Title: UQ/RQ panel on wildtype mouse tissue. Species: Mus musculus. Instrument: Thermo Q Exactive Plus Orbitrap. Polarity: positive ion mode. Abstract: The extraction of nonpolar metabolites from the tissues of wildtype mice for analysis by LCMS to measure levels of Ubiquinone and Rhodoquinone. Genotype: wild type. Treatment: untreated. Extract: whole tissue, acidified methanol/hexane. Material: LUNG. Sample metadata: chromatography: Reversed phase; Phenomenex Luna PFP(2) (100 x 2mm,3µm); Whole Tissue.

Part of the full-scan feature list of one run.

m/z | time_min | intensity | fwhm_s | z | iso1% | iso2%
681.596 | 0.38 | 1.5e5 | 2 | 2 | 44 | -
709.044 | 0.38 | 1.3e5 | 2 | - | - | -
674.599 | 0.38 | 1.2e5 | 2 | - | - | -
761.472 | 0.38 | 9.6e4 | 6 | - | - | -
652.082 | 0.38 | 9.2e4 | 2 | - | - | -
718.275 | 0.38 | 9.1e4 | 2 | - | - | -
667.422 | 0.38 | 8.7e4 | 2 | 1 | 33 | -
734.864 | 0.38 | 8.3e4 | 2 | - | - | -
743.667 | 0.38 | 8.0e4 | 2 | - | - | -
711.447 | 0.38 | 7.7e4 | 2 | - | - | -
787.893 | 0.38 | 7.7e4 | 2 | - | - | -
622.731 | 0.38 | 7.5e4 | 2 | 3 | 178 | -
788.092 | 0.38 | 6.7e4 | 2 | - | - | -
726.851 | 0.38 | 6.5e4 | 2 | - | - | -
615.396 | 0.38 | 6.4e4 | 2 | 3 | 177 | -
696.770 | 0.38 | 6.4e4 | 2 | 2 | 59 | -
691.634 | 0.38 | 6.3e4 | 2 | - | - | -
788.298 | 0.38 | 6.2e4 | 2 | - | - | -
704.114 | 0.38 | 5.9e4 | 2 | - | - | -
735.667 | 0.38 | 5.6e4 | 3 | - | - | -
805.703 | 0.38 | 5.6e4 | 2 | - | - | -
638.075 | 0.38 | 5.0e4 | 3 | - | - | -
805.902 | 0.38 | 4.8e4 | 2 | - | - | -
689.599 | 0.38 | 4.8e4 | 2 | 2 | 50 | -
682.429 | 0.39 | 2.2e5 | 2 | - | - | -
708.848 | 0.39 | 1.9e5 | 2 | - | - | -
682.238 | 0.39 | 1.8e5 | 1 | - | - | -
691.236 | 0.39 | 1.8e5 | 2 | - | - | -
700.039 | 0.39 | 1.7e5 | 2 | 1 | 15 | -
674.254 | 0.39 | 1.7e5 | 2 | 2 | 47 | -
645.075 | 0.39 | 1.7e5 | 2 | - | - | -
659.584 | 0.39 | 1.6e5 | 2 | 3 | 86 | -
696.438 | 0.39 | 1.5e5 | 2 | - | - | -
691.433 | 0.39 | 1.4e5 | 2 | - | - | -
622.896 | 0.39 | 1.4e5 | 2 | 3 | 69 | -
752.871 | 0.39 | 1.3e5 | 2 | - | - | -
717.256 | 0.39 | 1.3e5 | 2 | - | - | -
735.461 | 0.39 | 1.3e5 | 2 | - | - | -
726.451 | 0.39 | 1.3e5 | 2 | 1 | 27 | -
708.444 | 0.39 | 1.2e5 | 2 | - | - | -
717.850 | 0.39 | 1.2e5 | 2 | - | - | -
615.560 | 0.39 | 1.1e5 | 2 | 3 | 65 | -
690.841 | 0.39 | 1.1e5 | 2 | - | - | -
770.283 | 0.39 | 1.1e5 | 2 | - | - | -
659.417 | 0.39 | 1.1e5 | 2 | 3 | 149 | -
638.212 | 0.39 | 1.1e5 | 2 | - | - | -
726.660 | 0.39 | 1.0e5 | 2 | - | - | -
744.267 | 0.39 | 1.0e5 | 2 | - | - | -
761.687 | 0.39 | 9.9e4 | 2 | - | - | -
761.876 | 0.39 | 8.9e4 | 2 | - | - | -
630.073 | 0.39 | 8.2e4 | 2 | - | - | -
779.090 | 0.39 | 8.2e4 | 2 | 1 | 29 | -
726.051 | 0.39 | 7.8e4 | 2 | - | - | -
709.245 | 0.39 | 7.5e4 | 2 | - | - | -
796.898 | 0.39 | 6.8e4 | 2 | - | - | -
600.883 | 0.39 | 6.3e4 | 2 | 3 | 73 | -
779.475 | 0.39 | 6.1e4 | 2 | - | - | -
805.496 | 0.39 | 6.1e4 | 6 | - | - | -
796.697 | 0.39 | 5.8e4 | 2 | 1 | 33 | -
656.412 | 0.39 | 5.8e4 | 3 | - | - | -
753.271 | 0.39 | 5.6e4 | 2 | - | - | -
796.495 | 0.39 | 5.4e4 | 2 | - | - | -
645.572 | 0.39 | 5.3e4 | 2 | 3 | 84 | -
814.705 | 0.39 | 4.8e4 | 2 | - | - | -
797.099 | 0.39 | 4.7e4 | 2 | - | - | -
708.647 | 0.39 | 2.0e5 | 2 | 1 | 17 | -
717.648 | 0.39 | 1.9e5 | 2 | - | - | -
637.738 | 0.39 | 1.5e5 | 2 | - | - | -
630.399 | 0.39 | 1.5e5 | 3 | - | - | -
630.235 | 0.39 | 1.4e5 | 2 | 3 | 85 | -
645.242 | 0.39 | 1.4e5 | 2 | - | - | -
656.013 | 0.39 | 1.1e5 | 2 | - | - | -
655.818 | 0.39 | 1.1e5 | 2 | - | - | -
682.629 | 0.39 | 1.1e5 | 2 | - | - | -
608.386 | 0.39 | 1.1e5 | 2 | - | - | -
608.222 | 0.39 | 1.0e5 | 2 | 3 | 77 | -
753.072 | 0.39 | 1.0e5 | 2 | - | - | -
647.210 | 0.39 | 9.9e4 | 2 | - | - | -
770.678 | 0.39 | 7.0e4 | 2 | - | - | -
689.435 | 0.39 | 6.7e4 | 2 | - | - | -
647.409 | 0.39 | 6.7e4 | 2 | - | - | -
815.532 | 0.39 | 6.1e4 | 10 | - | - | -
761.282 | 0.39 | 6.0e4 | 2 | - | - | -
700.435 | 0.39 | 5.8e4 | 2 | - | - | -
788.478 | 0.39 | 5.0e4 | 1 | - | - | -
837.519 | 0.39 | 4.9e4 | 3 | - | - | -
826.273 | 0.39 | 4.8e4 | 2 | - | - | -
699.843 | 0.39 | 1.9e5 | 2 | - | - | -
691.035 | 0.39 | 1.8e5 | 2 | - | - | -
726.258 | 0.39 | 1.7e5 | 2 | - | - | -
673.421 | 0.39 | 1.6e5 | 6 | - | - | -
664.622 | 0.39 | 1.4e5 | 2 | - | - | -
638.401 | 0.39 | 1.3e5 | 2 | - | - | -
700.240 | 0.39 | 1.3e5 | 2 | - | - | -
699.646 | 0.39 | 1.1e5 | 2 | - | - | -
665.016 | 0.39 | 1.1e5 | 2 | - | - | -
664.420 | 0.39 | 9.9e4 | 3 | - | - | -
752.675 | 0.39 | 9.6e4 | 2 | 1 | 23 | -
644.744 | 0.39 | 8.5e4 | 2 | - | - | -
673.824 | 0.39 | 8.0e4 | 2 | - | - | -
652.742 | 0.39 | 7.8e4 | 2 | 2 | 66 | -
655.620 | 0.39 | 7.6e4 | 2 | - | - | -
646.813 | 0.39 | 7.1e4 | 2 | - | - | -
656.213 | 0.39 | 7.1e4 | 2 | - | - | -
629.199 | 0.39 | 6.9e4 | 2 | - | - | -
629.598 | 0.39 | 5.9e4 | 2 | - | - | -
608.056 | 0.39 | 5.6e4 | 2 | - | - | -
620.798 | 0.39 | 5.6e4 | 2 | - | - | -
611.791 | 0.39 | 5.4e4 | 2 | - | - | -
682.230 | 0.39 | 1.9e5 | 1 | - | - | -
673.625 | 0.39 | 1.4e5 | 2 | - | - | -
647.008 | 0.39 | 1.0e5 | 2 | - | - | -
673.233 | 0.39 | 8.3e4 | 2 | - | - | -
718.430 | 0.39 | 7.9e4 | 2 | - | - | -
682.835 | 0.39 | 7.4e4 | 2 | - | - | -
665.219 | 0.39 | 7.2e4 | 1 | - | - | -
638.595 | 0.39 | 5.5e4 | 1 | - | - | -
661.413 | 0.39 | 5.4e4 | 2 | - | - | -
631.394 | 0.39 | 4.8e4 | 2 | - | - | -
664.822 | 0.40 | 1.3e5 | 2 | - | - | -
682.031 | 0.40 | 7.0e4 | 2 | 1 | 41 | -
620.596 | 0.40 | 6.7e4 | 2 | - | - | -
705.444 | 0.40 | 6.2e4 | 1 | - | - | -
683.427 | 0.40 | 5.7e4 | 3 | - | - | -
620.388 | 0.40 | 5.3e4 | 2 | - | - | -
638.608 | 0.40 | 5.0e4 | 2 | - | - | -
620.991 | 0.40 | 4.8e4 | 1 | - | - | -
691.831 | 0.40 | 4.8e4 | 2 | - | - | -
602.980 | 0.40 | 4.9e4 | 2 | - | - | -
611.986 | 0.40 | 4.8e4 | 2 | - | - | -
726.559 | 0.41 | 1.7e5 | 1 | - | - | -
684.265 | 0.42 | 4.9e4 | 1 | 2 | 58 | -
782.468 | 0.42 | 1.1e5 | 5 | 2 | 71 | -
738.442 | 0.43 | 1.9e5 | 5 | 2 | 72 | -
804.484 | 0.43 | 9.2e4 | 5 | 2 | 79 | -
716.426 | 0.43 | 2.1e5 | 1 | - | - | -
694.423 | 0.44 | 3.1e5 | 4 | - | - | -
629.391 | 0.44 | 1.2e5 | 4 | - | - | -
708.837 | 0.44 | 5.8e4 | 3 | - | - | -
674.262 | 0.44 | 5.8e4 | 4 | 1 | 24 | -
672.912 | 0.44 | 2.2e5 | 4 | - | - | -
760.462 | 0.44 | 1.5e5 | 4 | 2 | 68 | -
687.432 | 0.44 | 8.6e4 | 3 | 2 | 62 | -
680.421 | 0.44 | 6.1e4 | 5 | - | - | -
700.247 | 0.44 | 5.0e4 | 2 | - | - | -
606.371 | 0.44 | 3.6e5 | 4 | 2 | 59 | -
628.384 | 0.44 | 3.6e5 | 4 | 2 | 65 | -
709.441 | 0.44 | 8.5e4 | 4 | 2 | 53 | -
636.399 | 0.44 | 7.7e4 | 4 | - | - | -
655.816 | 0.44 | 5.2e4 | 2 | - | - | -
716.435 | 0.45 | 2.2e5 | 3 | 2 | 77 | -
694.925 | 0.45 | 2.0e5 | 4 | 1 | 16 | 20
665.417 | 0.45 | 1.1e5 | 3 | - | - | -
658.412 | 0.45 | 7.8e4 | 4 | 2 | 69 | -
621.893 | 0.45 | 6.9e4 | 3 | 2 | 52 | -
650.397 | 0.45 | 3.7e5 | 4 | 2 | 64 | -
672.411 | 0.45 | 3.4e5 | 4 | - | - | -
614.387 | 0.45 | 7.3e4 | 4 | 2 | 60 | -
731.453 | 0.45 | 5.4e4 | 3 | 2 | 64 | -
643.407 | 0.45 | 1.2e5 | 4 | 1 | 19 | -
620.367 | 0.45 | 5.9e4 | 3 | - | - | -
621.391 | 0.46 | 1.2e5 | 4 | - | - | -
665.919 | 0.46 | 6.5e4 | 4 | - | - | -
717.654 | 0.46 | 5.6e4 | 3 | - | - | -
609.525 | 0.47 | 5.1e4 | 3 | - | - | -
726.545 | 0.47 | 4.7e5 | 6 | 1 | 38 | 10
778.568 | 0.47 | 1.6e5 | 5 | - | - | -
767.550 | 0.47 | 1.0e5 | 4 | - | - | -
834.612 | 0.47 | 9.7e4 | 3 | 1 | 56 | 50
739.567 | 0.47 | 5.4e4 | 4 | - | - | -
752.557 | 0.47 | 5.0e5 | 4 | 1 | 29 | 11
768.556 | 0.47 | 4.9e5 | 6 | 1 | 46 | 10
762.544 | 0.47 | 2.1e5 | 4 | 1 | 47 | -
651.536 | 0.47 | 1.3e5 | 6 | 1 | 43 | -
788.628 | 0.47 | 1.0e5 | 4 | - | - | -
810.604 | 0.47 | 6.7e4 | 3 | 1 | 43 | -
787.590 | 0.47 | 4.9e4 | 3 | - | - | -
792.555 | 0.48 | 3.1e6 | 4 | 1 | 50 | 16
718.540 | 0.48 | 1.4e5 | 5 | 1 | 47 | 21
651.398 | 0.48 | 1.3e5 | 4 | - | - | -
716.529 | 0.48 | 1.2e5 | 3 | 1 | 37 | -
814.532 | 0.48 | 1.1e5 | 12 | - | - | -
818.584 | 0.48 | 7.1e4 | 4 | - | - | -
643.907 | 0.48 | 6.1e4 | 4 | 2 | 44 | -
824.486 | 0.48 | 6.1e4 | 2 | 1 | 57 | -
783.469 | 0.48 | 6.1e4 | 5 | - | - | -
930.554 | 0.48 | 4.7e4 | 3 | 1 | 42 | -
696.438 | 0.48 | 3.9e5 | 2 | 1 | 33 | 9
740.451 | 0.48 | 2.2e5 | 1 | - | - | -
736.434 | 0.48 | 2.0e5 | 1 | 1 | 39 | -
607.372 | 0.48 | 1.4e5 | 4 | - | - | -
784.484 | 0.48 | 1.3e5 | 2 | 1 | 32 | 11
695.424 | 0.48 | 1.1e5 | 5 | - | - | -
780.448 | 0.48 | 1.1e5 | 1 | 1 | 49 | -
738.547 | 0.48 | 1.0e5 | 2 | - | - | -
760.588 | 0.48 | 9.6e4 | 4 | 1 | 37 | -
739.441 | 0.48 | 7.8e4 | 5 | - | - | -
828.516 | 0.48 | 7.3e4 | 2 | 1 | 42 | -
826.497 | 0.48 | 6.2e4 | 5 | 1 | 66 | -
807.323 | 0.48 | 6.1e4 | 1 | 1 | 37 | 21
907.424 | 0.48 | 5.1e6 | 1 | 1 | 45 | 30
608.386 | 0.48 | 8.1e5 | 1 | 1 | 27 | 6
652.413 | 0.48 | 5.7e5 | 2 | 1 | 32 | -
648.381 | 0.48 | 2.8e5 | 1 | 1 | 36 | -
604.356 | 0.48 | 2.7e5 | 1 | 1 | 32 | -
692.409 | 0.48 | 2.4e5 | 1 | 1 | 38 | -
902.464 | 0.48 | 2.1e5 | 1 | - | - | -
923.396 | 0.48 | 1.8e5 | 1 | 1 | 48 | 33
971.655 | 0.48 | 1.5e5 | 1 | 1 | 61 | 34
945.642 | 0.48 | 7.9e4 | 1 | 1 | 52 | -
619.343 | 0.48 | 7.1e4 | 1 | - | - | -
690.311 | 0.48 | 5.7e4 | 1 | - | - | -
622.370 | 0.48 | 5.3e4 | 1 | 1 | 36 | -
789.634 | 0.48 | 5.0e4 | 3 | - | - | -
620.356 | 0.48 | 4.9e4 | 1 | - | - | -
744.267 | 0.48 | 4.8e4 | 3 | - | - | -
686.316 | 0.48 | 3.5e6 | 1 | 1 | 33 | 20
664.331 | 0.48 | 4.2e5 | 1 | 1 | 31 | -
683.308 | 0.48 | 3.8e5 | 1 | 2 | 70 | -
702.289 | 0.48 | 9.4e4 | 1 | 1 | 30 | 33
734.570 | 0.48 | 5.1e4 | 5 | - | - | -
929.406 | 0.49 | 7.9e4 | 1 | - | - | -
708.299 | 0.49 | 8.0e4 | 1 | - | - | -
649.434 | 0.61 | 9.0e4 | 2 | 2 | 67 | -
671.446 | 0.61 | 7.1e4 | 2 | 2 | 61 | -
627.421 | 0.62 | 1.2e5 | 2 | 2 | 79 | -
605.407 | 0.63 | 1.6e5 | 2 | 2 | 65 | -
774.543 | 0.63 | 1.2e5 | 42 | - | - | -
725.532 | 0.63 | 2.3e5 | 7 | - | - | -
766.540 | 0.63 | 9.4e4 | 8 | - | - | -
762.540 | 0.63 | 8.9e4 | 8 | - | - | -
775.548 | 0.63 | 6.8e4 | 33 | - | - | -
795.569 | 0.63 | 6.5e4 | 6 | - | - | -
743.544 | 0.63 | 5.1e4 | 7 | - | - | -
606.395 | 0.64 | 5.7e4 | 2 | - | - | -
724.529 | 0.64 | 4.8e5 | 7 | - | - | -
750.544 | 0.64 | 9.8e5 | 7 | 1 | 47 | -
748.528 | 0.64 | 2.5e5 | 43 | 1 | 49 | -
701.533 | 0.65 | 6.7e4 | 7 | - | - | -
716.526 | 0.65 | 7.2e4 | 7 | - | - | -
620.358 | 0.65 | 4.8e4 | 2 | 1 | 35 | -
742.540 | 0.65 | 1.0e5 | 7 | - | - | -
700.529 | 0.66 | 1.5e5 | 7 | - | - | -
786.609 | 0.67 | 5.4e4 | 6 | - | - | -
770.564 | 0.67 | 5.5e4 | 5 | - | - | -
928.621 | 0.68 | 4.7e4 | 2 | 1 | 58 | 24
884.598 | 0.69 | 5.0e4 | 2 | - | - | -
814.535 | 0.70 | 2.9e5 | 6 | 1 | 51 | 18
746.509 | 0.71 | 8.7e4 | 5 | 1 | 49 | -
798.541 | 0.71 | 7.4e4 | 5 | 1 | 48 | -
837.518 | 0.71 | 7.3e4 | 4 | 1 | 37 | -
840.570 | 0.71 | 6.0e4 | 2 | 1 | 53 | 20
770.513 | 0.71 | 5.8e4 | 3 | 1 | 58 | -
772.526 | 0.71 | 1.8e5 | 5 | 1 | 50 | -
931.527 | 0.71 | 7.5e4 | 3 | 1 | 57 | -
909.547 | 0.71 | 1.7e5 | 5 | 1 | 54 | -
836.513 | 0.72 | 1.4e5 | 4 | - | - | -
796.532 | 0.72 | 7.3e4 | 3 | 1 | 50 | -
812.512 | 0.72 | 6.2e4 | 5 | 1 | 49 | -
925.518 | 0.75 | 5.5e4 | 4 | 1 | 53 | 29
852.488 | 0.75 | 4.6e4 | 3 | - | - | -
788.487 | 0.76 | 5.3e4 | 3 | 1 | 47 | -
830.509 | 0.77 | 9.6e4 | 4 | 1 | 50 | 36
972.648 | 0.81 | 8.9e4 | 2 | 1 | 59 | 19
928.621 | 0.82 | 3.1e5 | 2 | 1 | 55 | 20
660.491 | 0.83 | 6.4e4 | 2 | 1 | 30 | -
884.595 | 0.84 | 8.2e5 | 2 | 1 | 49 | 14
616.464 | 0.84 | 6.5e4 | 2 | 1 | 33 | -
753.561 | 0.85 | 9.0e4 | 6 | - | - | -
840.568 | 0.86 | 1.4e6 | 2 | 1 | 47 | 14
854.549 | 0.87 | 5.8e4 | 2 | 1 | 44 | -
779.510 | 0.87 | 4.8e4 | 1 | - | - | -
796.542 | 0.88 | 2.1e6 | 2 | 1 | 44 | 13
801.493 | 0.88 | 6.2e4 | 2 | 1 | 36 | -
752.517 | 0.90 | 2.8e6 | 2 | 1 | 42 | 12
810.504 | 0.90 | 6.5e4 | 2 | 1 | 49 | -
735.482 | 0.90 | 5.6e4 | 2 | - | - | -
757.469 | 0.90 | 7.4e4 | 2 | - | - | -
773.453 | 0.90 | 4.9e4 | 1 | - | - | -
651.534 | 0.91 | 8.9e4 | 43 | 1 | 48 | -
766.508 | 0.91 | 1.2e5 | 1 | 1 | 47 | -
713.444 | 0.91 | 9.0e4 | 2 | 1 | 38 | -
691.463 | 0.92 | 8.4e4 | 2 | - | - | -
762.540 | 0.92 | 7.8e4 | 30 | - | - | -
729.420 | 0.92 | 6.2e4 | 2 | 1 | 40 | 19
708.490 | 0.92 | 3.7e6 | 2 | 1 | 41 | 10
887.566 | 0.92 | 1.3e5 | 57 | - | - | -
723.472 | 0.93 | 5.9e4 | 2 | - | - | -
722.468 | 0.94 | 1.4e5 | 2 | - | - | -
905.597 | 0.94 | 9.1e4 | 54 | - | - | -
664.464 | 0.94 | 4.3e6 | 2 | 1 | 38 | 9
647.437 | 0.94 | 1.1e5 | 2 | 1 | 38 | -
669.418 | 0.94 | 9.6e4 | 2 | 1 | 35 | 10
685.392 | 0.94 | 7.1e4 | 2 | 1 | 40 | 19
888.571 | 0.94 | 6.8e4 | 54 | - | - | -
818.583 | 0.94 | 5.2e4 | 52 | - | - | -
792.555 | 0.95 | 1.7e6 | 46 | 1 | 51 | -
834.620 | 0.95 | 4.7e4 | 25 | - | - | -
727.547 | 0.95 | 1.2e5 | 53 | - | - | -
678.442 | 0.96 | 1.6e5 | 2 | 1 | 39 | -
738.545 | 0.96 | 1.1e5 | 49 | 1 | 48 | -
810.571 | 0.96 | 5.5e4 | 3 | 1 | 49 | -
726.543 | 0.96 | 2.9e5 | 53 | - | - | -
904.592 | 0.96 | 1.7e5 | 54 | - | - | -
625.392 | 0.96 | 7.9e4 | 2 | 1 | 32 | -
620.438 | 0.97 | 4.2e6 | 2 | 1 | 37 | 9
603.411 | 0.97 | 1.1e5 | 2 | 1 | 33 | -
641.367 | 0.97 | 6.8e4 | 2 | 1 | 31 | 14
740.526 | 0.97 | 6.4e4 | 63 | - | - | -
767.542 | 0.98 | 5.4e4 | 12 | - | - | -
634.416 | 0.98 | 1.4e5 | 2 | 1 | 39 | 13
766.538 | 0.99 | 1.1e5 | 13 | - | - | -
732.543 | 1.01 | 4.7e4 | 3 | 1 | 39 | -
722.505 | 1.02 | 6.7e4 | 4 | 1 | 48 | -
688.523 | 1.03 | 8.2e4 | 3 | 1 | 43 | -
678.480 | 1.05 | 6.3e4 | 4 | 1 | 42 | -
644.496 | 1.06 | 9.3e4 | 3 | 1 | 36 | -
634.454 | 1.08 | 6.3e4 | 4 | 1 | 40 | -
600.468 | 1.10 | 7.8e4 | 3 | - | - | -
702.539 | 1.13 | 5.4e4 | 9 | - | - | -
628.540 | 1.17 | 1.5e5 | 119 | - | - | -
658.511 | 1.17 | 5.0e4 | 3 | - | - | -
614.485 | 1.21 | 5.9e4 | 3 | 1 | 35 | -
627.535 | 1.26 | 3.3e5 | 125 | - | - | -
720.547 | 1.26 | 8.0e4 | 74 | - | - | -
718.539 | 1.28 | 6.1e5 | 77 | - | - | -
719.542 | 1.35 | 2.7e5 | 75 | - | - | -
768.555 | 1.46 | 2.4e6 | 83 | - | - | -
764.552 | 1.46 | 6.4e4 | 117 | - | - | -
790.542 | 1.46 | 1.9e5 | 110 | - | - | -
836.521 | 1.46 | 4.6e4 | 27 | - | - | -
769.558 | 1.49 | 1.2e6 | 82 | - | - | -
791.546 | 1.51 | 9.1e4 | 106 | - | - | -
806.495 | 1.70 | 7.4e4 | 13 | - | - | -
925.512 | 1.71 | 6.0e4 | 11 | 1 | 55 | -
852.506 | 1.73 | 8.3e4 | 13 | - | - | -
799.545 | 1.99 | 4.6e4 | 68 | - | - | -
798.541 | 2.04 | 8.0e4 | 71 | - | - | -
777.563 | 2.18 | 6.9e5 | 93 | - | - | -
776.560 | 2.20 | 1.4e6 | 95 | - | - | -
745.558 | 2.23 | 2.8e5 | 106 | - | - | -
603.534 | 2.24 | 7.4e4 | 174 | - | - | -
746.563 | 2.34 | 8.1e4 | 97 | - | - | -
744.555 | 2.34 | 6.1e5 | 105 | - | - | -
629.551 | 3.94 | 5.9e4 | 22 | - | - | -
734.571 | 3.97 | 5.5e4 | 17 | - | - | -
760.589 | 3.98 | 1.1e5 | 18 | 1 | 49 | -
836.550 | 3.98 | 7.0e4 | 7 | - | - | -
764.542 | 3.98 | 5.1e4 | 14 | - | - | -
702.544 | 3.99 | 1.0e6 | 17 | 1 | 47 | 17
732.554 | 3.99 | 6.0e4 | 18 | - | - | -
605.549 | 3.99 | 5.6e4 | 26 | 1 | 43 | -
752.560 | 4.00 | 2.3e6 | 16 | 1 | 47 | 23
728.560 | 4.00 | 8.4e5 | 14 | 1 | 46 | 23
794.570 | 4.00 | 4.7e5 | 17 | 1 | 49 | -
786.606 | 4.00 | 1.2e5 | 15 | 1 | 45 | -
834.615 | 4.00 | 8.9e4 | 13 | - | - | -
820.597 | 4.00 | 6.4e4 | 15 | 1 | 59 | -
770.570 | 4.01 | 7.2e5 | 14 | 1 | 47 | 13
788.627 | 4.01 | 1.4e5 | 12 | 1 | 45 | -
751.552 | 4.01 | 9.7e4 | 16 | - | - | -
778.575 | 4.02 | 1.8e6 | 14 | 1 | 48 | 22
782.572 | 4.02 | 1.5e5 | 14 | 1 | 40 | -
756.565 | 4.02 | 9.3e4 | 15 | - | - | -
840.537 | 4.02 | 7.4e4 | 13 | 1 | 57 | -
808.594 | 4.02 | 5.5e4 | 7 | - | - | -
767.563 | 4.02 | 5.3e4 | 10 | - | - | -
806.573 | 4.03 | 1.5e5 | 12 | 1 | 51 | -
748.528 | 4.03 | 1.0e5 | 17 | 1 | 51 | -
804.592 | 4.03 | 8.8e4 | 15 | 1 | 59 | -
775.547 | 4.03 | 6.3e4 | 20 | - | - | -
835.618 | 4.03 | 5.4e4 | 14 | - | - | -
758.572 | 4.03 | 5.1e4 | 21 | 1 | 51 | -
800.555 | 4.04 | 7.4e4 | 17 | - | - | -
802.572 | 4.04 | 5.6e4 | 14 | 1 | 53 | -
812.502 | 4.05 | 2.0e5 | 10 | 1 | 50 | 21
796.585 | 4.05 | 1.9e5 | 12 | 1 | 46 | -
766.552 | 4.05 | 1.2e5 | 15 | - | - | -
738.506 | 4.05 | 6.3e4 | 7 | 1 | 36 | -
644.500 | 4.06 | 5.6e4 | 30 | - | - | -
810.598 | 4.06 | 4.8e4 | 9 | - | - | -
634.454 | 4.08 | 7.7e4 | 16 | 1 | 51 | -
688.514 | 4.08 | 5.9e4 | 15 | - | - | -
628.196 | 4.09 | 4.4e5 | 2 | 1 | 58 | 45
716.547 | 4.10 | 6.2e4 | 20 | - | - | -
809.612 | 4.10 | 5.0e4 | 9 | 2 | 76 | -
678.481 | 4.12 | 7.3e4 | 22 | 1 | 44 | -
766.528 | 4.13 | 5.3e4 | 7 | - | - | -
600.472 | 4.13 | 4.9e4 | 28 | - | - | -
672.525 | 4.15 | 8.6e4 | 15 | 1 | 42 | -
628.502 | 4.15 | 8.3e4 | 14 | - | - | -
686.537 | 4.15 | 5.7e4 | 16 | - | - | -
642.513 | 4.16 | 6.8e4 | 14 | - | - | -
722.508 | 4.17 | 7.2e4 | 14 | - | - | -
648.482 | 4.18 | 6.7e4 | 14 | 2 | 66 | -
603.450 | 4.20 | 9.1e4 | 12 | - | - | -
706.521 | 4.20 | 7.7e4 | 13 | 2 | 68 | -
603.967 | 4.20 | 6.8e4 | 13 | - | - | -
735.549 | 4.20 | 6.7e4 | 12 | 2 | 72 | -
934.562 | 4.20 | 6.7e4 | 6 | - | - | -
